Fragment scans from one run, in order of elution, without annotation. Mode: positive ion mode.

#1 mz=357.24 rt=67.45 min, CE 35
{"mass": [339.2662, 321.3972], "height": [1000, 60]}

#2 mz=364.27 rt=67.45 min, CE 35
{"mass": [347.2022, 346.3157, 328.9005, 315.1851, 305.2010, 304.0515, 295.2304, 203.1788, 185.1335, 149.0919], "height": [508, 262, 274, 89, 1000, 77, 90, 87, 65, 78]}

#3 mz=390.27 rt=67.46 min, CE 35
{"mass": [373.1461, 372.2373, 359.1582, 355.1575, 341.3121], "height": [260, 134, 134, 355, 1000]}

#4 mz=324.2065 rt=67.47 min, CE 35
{"mass": [268.1810], "height": [1000]}

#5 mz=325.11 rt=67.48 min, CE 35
{"mass": [307.0929, 289.0417, 269.2434, 268.1494, 212.0451], "height": [180, 122, 783, 1000, 49]}

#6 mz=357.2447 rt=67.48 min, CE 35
{"mass": [339.3250, 321.2921, 245.2129], "height": [1000, 104, 45]}

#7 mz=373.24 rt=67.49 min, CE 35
{"mass": [354.8626, 337.0683, 328.7496, 311.3708, 301.3220, 239.2939, 228.9546, 198.9460, 183.0023, 151.0151], "height": [897, 655, 637, 845, 1000, 284, 225, 848, 519, 686]}

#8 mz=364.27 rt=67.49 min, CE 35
{"mass": [347.2445, 346.1386, 328.7256, 319.0199, 305.2241, 294.8565, 253.0961, 203.1449, 149.0064, 141.1865], "height": [621, 581, 231, 209, 1000, 107, 88, 146, 151, 123]}

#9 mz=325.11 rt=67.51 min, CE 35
{"mass": [307.1128, 288.8463, 269.1458, 268.1484, 162.9377], "height": [155, 123, 587, 1000, 40]}

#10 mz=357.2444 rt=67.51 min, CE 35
{"mass": [348.2270, 339.2466, 321.2023], "height": [40, 1000, 65]}

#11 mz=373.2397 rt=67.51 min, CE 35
{"mass": [355.2639, 338.0948, 337.2968, 327.6509, 312.2816, 288.9918, 281.1042, 279.0229, 265.2059, 243.1856], "height": [1000, 103, 322, 93, 95, 172, 135, 281, 130, 106]}

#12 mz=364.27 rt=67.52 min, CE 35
{"mass": [347.2839, 346.1655, 328.9716, 319.0519, 315.0894, 305.0830, 245.2339, 203.0769, 197.0546, 137.0599], "height": [1000, 521, 299, 219, 263, 744, 183, 219, 142, 151]}

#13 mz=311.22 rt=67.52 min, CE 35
{"mass": [293.2863, 275.0842, 253.0714], "height": [1000, 141, 46]}

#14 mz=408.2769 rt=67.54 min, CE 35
{"mass": [398.6759, 391.3016, 390.1582, 377.1272, 373.2086, 358.8080, 341.3852, 337.2864, 241.2429, 213.2166], "height": [447, 1000, 595, 287, 248, 292, 465, 294, 270, 380]}

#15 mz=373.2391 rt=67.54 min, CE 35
{"mass": [364.0845, 355.2259, 342.2657, 337.1812, 331.9609, 309.2998, 279.1987, 269.3129, 167.0554, 151.1849], "height": [98, 1000, 82, 226, 127, 74, 182, 61, 44, 52]}

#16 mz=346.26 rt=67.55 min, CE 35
{"mass": [329.3870, 328.3669, 311.0493, 296.9869, 293.2102, 279.1628, 274.9415, 243.0496, 240.9287, 185.0536], "height": [174, 574, 223, 1000, 941, 306, 271, 212, 277, 340]}

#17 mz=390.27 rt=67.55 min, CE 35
{"mass": [373.2667, 372.3015, 355.1522, 341.2684, 239.0264], "height": [146, 168, 249, 1000, 49]}

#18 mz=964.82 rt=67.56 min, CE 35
{"mass": [880.7802, 431.7971], "height": [1000, 388]}

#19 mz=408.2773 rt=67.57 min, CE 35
{"mass": [391.2658, 390.6583, 341.3814, 318.7458, 311.3261, 277.1892, 257.2473, 241.2949, 173.0685, 127.0418], "height": [199, 793, 989, 1000, 203, 149, 217, 310, 128, 158]}

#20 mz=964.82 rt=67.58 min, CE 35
{"mass": [946.5595, 930.4169, 838.1201, 682.0067], "height": [682, 439, 567, 1000]}

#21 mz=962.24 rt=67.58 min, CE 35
{"mass": [930.0054, 923.2481, 878.7905, 857.6292, 737.6683, 696.7518], "height": [1000, 960, 389, 231, 321, 404]}

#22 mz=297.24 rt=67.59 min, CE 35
{"mass": [286.2548, 279.2159, 256.0689, 243.0042, 239.1922, 237.1344, 197.0255, 138.9502], "height": [54, 1000, 58, 86, 138, 129, 45, 63]}

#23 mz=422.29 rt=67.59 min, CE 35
{"mass": [405.0839, 404.2288, 391.1502, 380.9006, 376.1120, 373.1267, 355.2803, 301.1535, 271.0565, 203.2328], "height": [855, 462, 1000, 246, 252, 197, 342, 223, 235, 184]}

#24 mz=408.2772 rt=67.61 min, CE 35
{"mass": [391.4189, 372.2997, 358.8847, 341.3430, 285.1406, 273.1364, 265.1814, 233.0510, 225.9920, 213.8834], "height": [1000, 473, 196, 459, 395, 234, 464, 203, 317, 236]}

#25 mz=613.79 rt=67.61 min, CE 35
{"mass": [598.0684, 596.5414, 594.9256, 555.5104, 539.3672, 523.5827, 487.8768, 399.1804, 397.1555, 253.0145], "height": [142, 168, 458, 1000, 132, 187, 291, 494, 178, 181]}

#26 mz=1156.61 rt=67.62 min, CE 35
{"mass": [1137.8365, 1037.1904, 904.7419, 855.5513, 781.8414, 752.0649, 574.8851, 434.3029], "height": [1000, 230, 145, 602, 110, 253, 158, 182]}

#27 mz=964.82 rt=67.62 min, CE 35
{"mass": [948.2637, 821.4622, 790.2883, 515.4557], "height": [475, 390, 296, 1000]}

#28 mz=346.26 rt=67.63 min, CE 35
{"mass": [329.3206, 328.2310, 314.8729, 311.1679, 310.2040, 293.2908, 275.2840, 225.1434, 223.0712, 132.9941], "height": [1000, 536, 384, 250, 813, 454, 345, 241, 242, 278]}

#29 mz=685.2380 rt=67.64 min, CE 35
{"mass": [649.2078, 628.5170, 597.4252, 569.4398, 539.3036, 534.9356, 530.2952, 411.3632, 279.0980], "height": [167, 692, 1000, 646, 137, 184, 419, 121, 136]}

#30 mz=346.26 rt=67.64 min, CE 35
{"mass": [328.1407, 310.9584, 296.8505, 293.1248, 281.1379, 275.2603, 251.2585, 247.8956, 225.2462, 207.1284], "height": [1000, 290, 758, 721, 226, 636, 282, 460, 370, 691]}

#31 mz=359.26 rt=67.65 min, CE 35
{"mass": [341.2718, 323.3538, 251.0902, 247.2470, 233.8452], "height": [1000, 225, 54, 52, 40]}

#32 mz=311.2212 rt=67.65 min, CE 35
{"mass": [293.1630, 283.1341, 275.2846, 270.0617, 180.9419], "height": [1000, 56, 159, 45, 53]}

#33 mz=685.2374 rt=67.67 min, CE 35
{"mass": [667.2195, 666.5107, 649.2271, 619.2824, 594.9214, 588.9640, 499.2693, 435.3561, 429.0724, 416.4872], "height": [943, 578, 604, 764, 1000, 475, 808, 586, 703, 844]}

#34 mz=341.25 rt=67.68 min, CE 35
{"mass": [323.2986, 305.2255, 295.3261], "height": [1000, 68, 45]}

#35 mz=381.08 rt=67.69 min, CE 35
{"mass": [362.8281, 329.0571, 323.1666, 239.1397, 221.0615, 216.8805, 210.1347, 179.0706, 177.9821, 164.9083], "height": [1000, 100, 111, 99, 239, 327, 99, 182, 137, 211]}

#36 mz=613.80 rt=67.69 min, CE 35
{"mass": [598.9898, 595.4250, 560.5439, 486.0581, 399.1609], "height": [317, 1000, 482, 274, 597]}

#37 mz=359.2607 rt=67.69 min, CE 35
{"mass": [341.2745, 323.3528, 310.1718, 164.8657], "height": [1000, 76, 47, 51]}

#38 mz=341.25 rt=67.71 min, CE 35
{"mass": [323.3107, 205.0575], "height": [1000, 43]}

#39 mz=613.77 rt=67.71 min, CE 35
{"mass": [595.0977, 578.4998, 571.7502, 569.2761, 563.7939, 528.1111, 511.1431, 432.3117, 390.9342, 281.2376], "height": [298, 704, 476, 191, 237, 332, 1000, 443, 347, 523]}

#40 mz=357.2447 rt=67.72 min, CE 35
{"mass": [342.3084, 341.3060, 328.1063, 323.3456, 313.0635, 309.2033, 295.0854, 274.7163, 251.2962, 230.9942], "height": [223, 1000, 169, 300, 154, 131, 78, 87, 260, 95]}

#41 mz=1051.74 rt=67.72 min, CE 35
{"mass": [833.6453, 499.6985], "height": [828, 1000]}

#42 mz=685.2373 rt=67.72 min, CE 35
{"mass": [666.7134, 649.0937, 625.4346, 545.6524, 485.1848, 429.3179, 425.0645, 342.7890, 324.9455, 313.3806], "height": [1000, 387, 214, 476, 451, 248, 544, 208, 315, 252]}

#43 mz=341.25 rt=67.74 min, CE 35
{"mass": [323.3450, 313.1755], "height": [1000, 44]}

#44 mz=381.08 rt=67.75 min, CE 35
{"mass": [363.3078, 305.3224, 264.1457, 250.9787], "height": [1000, 129, 182, 308]}

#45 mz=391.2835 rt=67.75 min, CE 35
{"mass": [374.3418, 361.0590, 351.2260, 325.3875, 279.8087, 261.9128, 260.0999, 166.9707, 149.9686, 148.9755], "height": [1000, 546, 152, 816, 335, 391, 397, 567, 569, 322]}

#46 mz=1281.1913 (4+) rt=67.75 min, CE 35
{"mass": [1995.4626, 1986.1945, 1984.5331, 1971.6007, 1953.7677, 1949.3451, 1927.8392, 1899.4900, 1884.1224, 1779.8206], "height": [606, 268, 583, 1000, 297, 309, 325, 327, 333, 227]}

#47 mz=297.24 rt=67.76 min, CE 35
{"mass": [279.2318, 269.2164, 261.2276, 253.2406, 225.1869, 193.1317, 143.0123], "height": [1000, 61, 244, 54, 46, 76, 44]}

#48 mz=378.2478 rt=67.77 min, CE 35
{"mass": [361.0069, 360.1974, 329.3332, 311.1292, 206.9296, 197.0751, 193.1961, 168.8081, 166.9932, 122.8646], "height": [442, 1000, 112, 191, 136, 165, 126, 194, 140, 257]}

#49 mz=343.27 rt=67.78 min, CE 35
{"mass": [325.2413], "height": [1000]}

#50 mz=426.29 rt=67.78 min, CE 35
{"mass": [409.0735, 407.9413, 391.2797, 384.3301, 377.3370, 373.1685, 347.7363, 336.0051, 225.9904, 138.9077], "height": [1000, 888, 354, 101, 312, 104, 167, 177, 184, 108]}

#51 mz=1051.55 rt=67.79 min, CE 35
{"mass": [1015.6196, 606.4434, 369.5262], "height": [133, 171, 1000]}

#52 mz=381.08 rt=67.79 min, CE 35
{"mass": [363.3736, 362.3185, 338.7965, 331.2873, 323.0014, 309.0615, 291.2648, 281.0819, 256.0600, 218.9922], "height": [1000, 238, 65, 104, 69, 81, 184, 91, 61, 122]}

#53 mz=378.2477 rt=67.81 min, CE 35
{"mass": [361.2477, 360.2768, 359.3939, 342.8284, 329.0930, 289.2362, 197.1936, 143.1091, 137.0024, 119.1117], "height": [220, 1000, 161, 917, 200, 194, 138, 158, 162, 131]}

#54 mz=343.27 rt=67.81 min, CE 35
{"mass": [325.3340, 307.3665], "height": [1000, 58]}

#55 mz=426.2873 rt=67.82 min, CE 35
{"mass": [409.3600, 408.1333, 391.3411, 382.2797, 380.1468, 374.3174, 367.0450, 337.2733, 287.2693, 251.9136], "height": [300, 1000, 228, 193, 253, 270, 332, 325, 324, 223]}

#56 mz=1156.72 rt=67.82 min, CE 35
{"mass": [864.9872], "height": [1000]}

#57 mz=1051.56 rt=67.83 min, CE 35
{"mass": [948.5594, 931.1309, 674.8132], "height": [1000, 729, 635]}

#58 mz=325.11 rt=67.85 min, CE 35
{"mass": [307.1956, 289.0191, 269.2535, 268.1170], "height": [186, 145, 614, 1000]}

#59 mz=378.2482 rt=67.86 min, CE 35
{"mass": [361.1684, 360.0933, 346.9939, 342.7542, 336.9136, 289.9186, 289.0286, 162.9464, 148.9786, 107.0720], "height": [1000, 887, 286, 313, 257, 310, 438, 252, 304, 273]}

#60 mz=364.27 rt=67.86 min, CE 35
{"mass": [347.1464, 346.1781, 328.9218, 305.2093, 302.6744, 297.1893, 295.2479, 209.1408, 185.1366, 137.0767], "height": [1000, 173, 165, 347, 118, 93, 182, 94, 159, 106]}

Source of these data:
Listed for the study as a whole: food metagenome, blank sample
Mass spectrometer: LTQ-FT (Thermo Fisher Scientific)
Sample: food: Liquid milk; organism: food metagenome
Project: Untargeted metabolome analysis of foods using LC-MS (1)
